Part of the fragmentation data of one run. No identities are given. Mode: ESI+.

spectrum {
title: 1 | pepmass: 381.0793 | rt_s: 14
174.8955,7
203.0509,100
205.0648,14
212.8530,15
236.9930,5
264.8846,5
381.0779,90
}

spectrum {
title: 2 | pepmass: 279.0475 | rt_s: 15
100.0756,13
112.0744,12
116.0701,17
128.0700,51
142.0854,9
150.0916,5
154.0858,9
196.0968,23
198.0782,6
200.0916,5
214.1065,82
215.1110,10
232.1159,54
233.1204,5
242.1020,100
243.1059,11
260.1120,74
261.1163,8
}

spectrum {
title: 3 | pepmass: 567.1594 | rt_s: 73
205.0369,20
215.0212,21
231.0531,12
233.0331,64
251.0426,100
269.0529,18
275.0439,23
287.0793,12
293.0537,26
329.0892,26
331.0693,15
345.0468,14
347.1005,34
349.0796,51
363.0592,26
373.0787,15
391.0906,85
392.0938,14
}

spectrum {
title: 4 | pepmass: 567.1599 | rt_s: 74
187.0275,11
205.0373,19
215.0213,21
231.0547,14
233.0330,65
251.0428,100
252.0446,9
269.0539,15
275.0440,24
293.0535,24
329.0896,22
331.0693,11
347.1011,29
349.0801,42
363.0608,17
373.0834,10
391.0911,65
392.0931,10
}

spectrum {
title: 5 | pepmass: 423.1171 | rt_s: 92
131.0007,4
149.0108,5
167.0215,3
185.0121,21
193.0015,4
203.0217,57
204.0270,4
221.0321,100
222.0367,6
239.0433,17
249.0262,9
267.0381,5
277.0589,84
278.0617,8
295.0700,4
331.0681,9
349.0788,4
}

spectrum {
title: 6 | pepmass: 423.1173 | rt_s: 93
131.0009,5
149.0103,6
167.0202,4
174.9922,4
185.0110,21
193.0003,3
203.0222,60
221.0323,100
222.0371,8
239.0431,16
249.0279,10
267.0387,5
277.0583,78
278.0621,9
331.0702,11
349.0831,4
}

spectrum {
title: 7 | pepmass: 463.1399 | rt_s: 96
179.0477,15
189.0690,13
191.0855,17
203.0241,16
207.0470,17
207.0793,40
217.0645,16
221.0326,21
235.0758,81
236.0778,14
253.0846,83
261.0526,18
265.1400,15
287.0627,12
303.0495,100
315.0932,14
317.0854,16
317.1210,16
}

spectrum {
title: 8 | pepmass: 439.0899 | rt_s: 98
146.9704,8
164.9837,100
175.0053,16
192.0046,10
193.0152,52
194.0178,8
218.9930,14
219.0305,11
221.0458,8
232.0026,10
246.9868,33
249.0398,18
257.0055,8
265.0023,8
291.0779,8
293.0307,60
311.0416,13
347.0392,8
}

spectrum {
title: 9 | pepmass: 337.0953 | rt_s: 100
101.0234,24
129.0558,8
137.0175,9
147.0464,6
151.0198,8
153.0104,10
155.0294,4
162.9968,4
179.0489,5
181.0073,38
181.0429,4
191.0283,100
191.0845,5
192.0309,9
205.0305,4
207.0807,5
209.0394,53
235.0173,7
}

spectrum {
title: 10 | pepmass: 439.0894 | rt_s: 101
116.9604,9
164.9836,100
173.9973,11
175.0045,18
192.0063,15
193.0164,52
201.0189,10
218.9970,14
219.0293,13
232.0023,13
246.9887,53
249.0424,16
265.0010,10
291.0613,9
293.0323,68
294.0305,13
311.0432,14
347.0432,14
}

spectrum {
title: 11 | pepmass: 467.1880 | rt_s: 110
243.0833,30
244.0851,16
245.0911,4
259.0534,4
303.0488,100
304.0524,18
467.1900,39
}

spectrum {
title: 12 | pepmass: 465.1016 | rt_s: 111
243.0825,100
244.0872,7
265.1427,4
303.0487,36
304.0518,6
}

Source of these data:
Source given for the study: food fermentation metagenome
MS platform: maXis
Preparation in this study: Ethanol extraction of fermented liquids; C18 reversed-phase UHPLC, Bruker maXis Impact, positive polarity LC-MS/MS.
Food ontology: cabernet sauvignon, red
Setting: beverage
Method: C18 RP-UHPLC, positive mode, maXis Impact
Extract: ethanol
Material: Wine_table_red
Dataset: GFOP - Food - Plate3 fermentedLQ
MassIVE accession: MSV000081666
